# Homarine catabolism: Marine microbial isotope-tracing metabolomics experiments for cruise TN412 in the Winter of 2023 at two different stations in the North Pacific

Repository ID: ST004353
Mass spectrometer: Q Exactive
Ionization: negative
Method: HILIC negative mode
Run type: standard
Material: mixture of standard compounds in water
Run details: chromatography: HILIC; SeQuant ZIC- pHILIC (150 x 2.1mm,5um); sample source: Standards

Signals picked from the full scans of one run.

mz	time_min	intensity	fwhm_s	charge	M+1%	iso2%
142.040	22.67	1.7e5	31	-	-	-
101.060	22.67	1.4e5	245	-	-	-
203.093	22.67	1.2e5	17	-	-	-
199.062	22.67	1.2e5	26	-	-	-
122.071	22.67	1.2e5	24	-	-	-
196.062	22.67	1.1e5	19	-	-	-
219.088	22.67	9.7e4	21	-	-	-
155.035	22.67	9.2e4	28	-	-	-
218.105	22.67	8.4e4	15	-	-	-
240.089	22.67	8.3e4	46	-	-	-
231.089	22.67	7.1e4	36	-	-	-
174.042	22.67	7.0e4	22	-	-	-
255.100	22.67	6.9e4	46	-	-	-
259.095	22.67	6.9e4	34	-	-	-
223.073	22.67	5.3e4	16	-	-	-
174.030	22.67	4.5e4	13	-	-	-
80.964	22.68	5.0e5	119	-	-	-
89.013	22.68	4.2e5	15	-	-	-
144.056	22.68	3.3e5	35	-	-	-
172.062	22.68	2.8e5	44	-	-	-
146.071	22.68	2.6e5	29	-	-	-
216.089	22.68	2.5e5	24	-	-	-
135.067	22.68	1.8e5	22	-	-	-
115.029	22.68	1.6e5	33	-	-	-
183.067	22.68	1.3e5	17	-	-	-
176.057	22.68	1.3e5	33	-	-	-
204.089	22.68	1.2e5	28	-	-	-
162.078	22.68	1.2e5	24	-	-	-
192.077	22.68	1.1e5	18	-	-	-
241.084	22.68	1.1e5	22	-	-	-
169.051	22.68	1.0e5	24	-	-	-
118.004	22.68	9.4e4	43	-	-	-
119.048	22.68	9.3e4	21	-	-	-
164.057	22.68	9.1e4	27	-	-	-
182.047	22.68	8.1e4	19	-	-	-
112.998	22.68	8.0e4	21	-	-	-
99.008	22.68	7.3e4	10	-	-	-
129.045	22.68	7.2e4	35	-	-	-
237.089	22.68	6.5e4	16	-	-	-
83.000	22.68	6.0e4	8	-	-	-
61.996	22.70	4.7e5	250	-	-	-
160.062	22.70	1.5e5	28	-	-	-
184.062	22.70	1.4e5	43	-	-	-
174.078	22.70	1.3e5	17	-	-	-
93.045	22.70	1.2e5	18	-	-	-
229.084	22.70	9.7e4	21	-	-	-
96.032	22.70	6.4e4	32	-	-	-
217.084	22.70	4.9e4	17	-	-	-
189.078	22.71	4.8e5	36	-	-	-
177.078	22.71	3.7e5	42	-	-	-
202.073	22.71	2.9e5	48	-	-	-
96.056	22.71	2.8e5	24	-	-	-
110.043	22.71	2.3e5	49	-	-	-
174.067	22.71	2.2e5	40	-	-	-
119.060	22.71	1.9e5	36	-	-	-
198.078	22.71	1.9e5	37	-	-	-
165.077	22.71	1.5e5	36	-	-	-
190.062	22.71	1.4e5	13	-	-	-
164.082	22.71	1.4e5	33	-	-	-
172.051	22.71	1.3e5	33	-	-	-
185.046	22.71	1.2e5	26	-	-	-
244.084	22.71	1.1e5	18	-	-	-
176.082	22.71	1.1e5	44	-	-	-
230.105	22.71	9.8e4	30	-	-	-
103.029	22.71	8.6e4	41	-	-	-
181.072	22.71	8.6e4	19	-	-	-
143.045	22.71	8.4e4	11	-	-	-
199.073	22.71	8.0e4	42	-	-	-
226.073	22.71	8.0e4	36	-	-	-
195.088	22.71	7.6e4	19	-	-	-
242.105	22.71	7.6e4	23	-	-	-
149.071	22.71	7.3e4	33	-	-	-
271.095	22.71	6.8e4	15	-	-	-
123.067	22.71	6.7e4	46	-	-	-
239.105	22.71	6.1e4	9	-	-	-
188.082	22.71	6.1e4	35	-	-	-
153.077	22.71	5.3e4	8	-	-	-
269.116	22.71	5.2e4	7	-	-	-
111.055	22.73	4.4e5	27	-	-	-
61.001	22.73	4.2e5	20	-	-	-
108.056	22.73	2.6e5	43	-	-	-
161.082	22.73	1.7e5	28	-	-	-
137.046	22.73	1.7e5	17	-	-	-
191.093	22.73	1.5e5	21	-	-	-
158.072	22.73	1.1e5	36	-	-	-
176.065	22.73	7.9e4	48	-	-	-
148.062	22.73	7.3e4	46	-	-	-
108.032	22.73	6.7e4	35	-	-	-
137.071	22.73	6.4e4	36	-	-	-
187.073	22.73	5.6e4	27	-	-	-
243.100	22.74	9.0e4	36	-	-	-
125.071	22.74	8.9e4	37	-	-	-
170.072	22.74	4.7e4	10	-	-	-
217.073	22.76	1.3e5	44	-	-	-
208.950	22.76	9.2e4	27	-	-	-
141.066	22.76	9.2e4	33	-	-	-
152.082	22.76	6.3e4	37	-	-	-
258.100	22.76	5.4e4	10	-	-	-
134.894	22.77	2.6e5	5	-	-	-
147.030	22.77	2.2e5	36	-	-	-
96.959	22.77	1.4e5	7	-	-	-
136.891	22.77	1.0e5	5	-	-	-
107.060	22.77	6.5e4	49	-	-	-
122.967	22.77	6.3e4	5	-	-	-
215.094	22.77	6.2e4	39	-	-	-
80.000	22.77	5.4e4	22	-	-	-
195.052	22.77	5.2e4	13	-	-	-
162.049	22.77	4.8e4	4	-	-	-
134.071	22.79	2.4e5	36	-	-	-
190.073	22.79	2.0e5	42	-	-	-
156.056	22.79	1.6e5	18	-	-	-
228.089	22.79	1.6e5	22	-	-	-
87.008	22.79	1.2e5	13	-	-	-
214.082	22.79	1.1e5	9	-	-	-
178.073	22.79	7.8e4	19	-	-	-
209.068	22.79	7.8e4	31	-	-	-
246.100	22.79	7.4e4	42	-	-	-
149.082	22.79	6.4e4	48	-	-	-
139.062	22.81	7.2e4	32	-	-	-
188.094	22.81	7.0e4	21	-	-	-
256.947	22.81	5.0e4	15	-	-	-
204.052	22.82	6.3e4	19	-	-	-
227.068	22.82	4.6e4	11	-	-	-
156.908	22.82	4.6e4	19	-	-	-
201.078	22.84	1.9e5	43	-	-	-
121.028	22.84	1.2e5	100	-	-	-
61.027	22.84	8.0e4	21	-	-	-
77.013	22.84	6.9e4	26	-	-	-
188.046	22.84	6.6e4	57	-	-	-
100.039	22.85	1.9e5	39	-	-	-
158.046	22.85	1.7e5	44	-	-	-
200.057	22.85	1.3e5	45	-	-	-
143.035	22.85	1.2e5	40	-	-	-
119.035	22.85	1.1e5	31	-	-	-
102.055	22.85	7.0e4	30	-	-	-
148.014	22.85	6.4e4	14	-	-	-
158.054	22.85	6.2e4	27	-	-	-
203.068	22.85	5.6e4	6	-	-	-
124.059	22.85	5.2e4	13	-	-	-
137.046	22.87	2.4e5	24	-	-	-
79.029	22.87	1.9e5	59	-	-	-
96.027	22.87	8.4e4	12	-	-	-
122.043	22.87	6.8e4	35	-	-	-
151.070	22.87	6.4e4	18	-	-	-
226.877	22.87	5.1e4	26	-	-	-
68.024	22.87	4.7e4	5	-	-	-
109.051	22.87	4.5e4	4	-	-	-
78.918	22.89	4.5e4	27	-	-	-
93.019	22.90	6.1e4	9	-	-	-
117.045	22.92	1.2e5	40	-	-	-
126.038	22.92	5.7e4	21	-	-	-
61.001	22.93	3.9e5	12	-	-	-
186.067	22.93	7.9e4	36	-	-	-
99.008	22.93	4.9e4	14	-	-	-
190.918	22.95	8.3e4	14	-	-	-
63.999	22.96	6.4e4	39	-	-	-
141.020	22.96	4.9e4	14	-	-	-
166.952	22.98	7.8e4	24	-	-	-
196.072	22.98	5.3e4	8	-	-	-
227.069	22.98	4.5e4	6	-	-	-
211.073	23.00	6.6e4	44	-	-	-
242.105	23.00	6.5e4	8	-	-	-
234.099	23.00	5.8e4	12	-	-	-
161.054	23.00	5.7e4	17	-	-	-
215.057	23.00	5.4e4	25	-	-	-
151.070	23.00	4.9e4	6	-	-	-
101.060	23.03	1.4e5	60	-	-	-
107.037	23.03	8.5e4	7	-	-	-
146.046	23.03	8.1e4	23	-	-	-
91.012	23.03	5.0e4	18	-	-	-
138.038	23.03	5.0e4	15	-	-	-
151.014	23.03	4.6e4	6	-	-	-
169.061	23.03	4.6e4	6	-	-	-
93.019	23.03	4.5e4	17	-	-	-
61.036	23.04	7.7e4	20	-	-	-
131.043	23.04	5.6e4	7	-	-	-
133.051	23.06	5.0e5	39	-	-	-
165.066	23.06	6.7e4	75	-	-	-
174.030	23.06	5.4e4	11	-	-	-
126.066	23.06	5.2e4	9	-	-	-
99.925	23.07	5.3e4	52	-	-	-
161.035	23.07	5.3e4	22	-	-	-
134.894	23.09	2.9e5	3	-	-	-
138.913	23.09	6.1e4	97	-	-	-
217.084	23.10	7.1e4	11	-	-	-
164.057	23.10	6.1e4	37	-	-	-
229.073	23.10	4.6e4	7	-	-	-
256.947	23.10	4.4e4	15	-	-	-
207.953	23.14	7.3e4	58	-	-	-
64.018	23.14	6.4e4	17	-	-	-
82.048	23.14	4.4e4	20	-	-	-
190.974	23.15	2.6e5	531	-	-	-
162.041	23.15	5.2e4	19	-	-	-
192.972	23.17	1.2e5	33	-	-	-
102.988	23.17	5.8e4	9	-	-	-
68.995	23.18	4.9e4	12	-	-	-
66.017	23.20	6.0e4	33	-	-	-
151.039	23.21	4.5e4	19	-	-	-
61.017	23.23	4.2e5	14	-	-	-
222.930	23.23	8.1e4	50	-	-	-
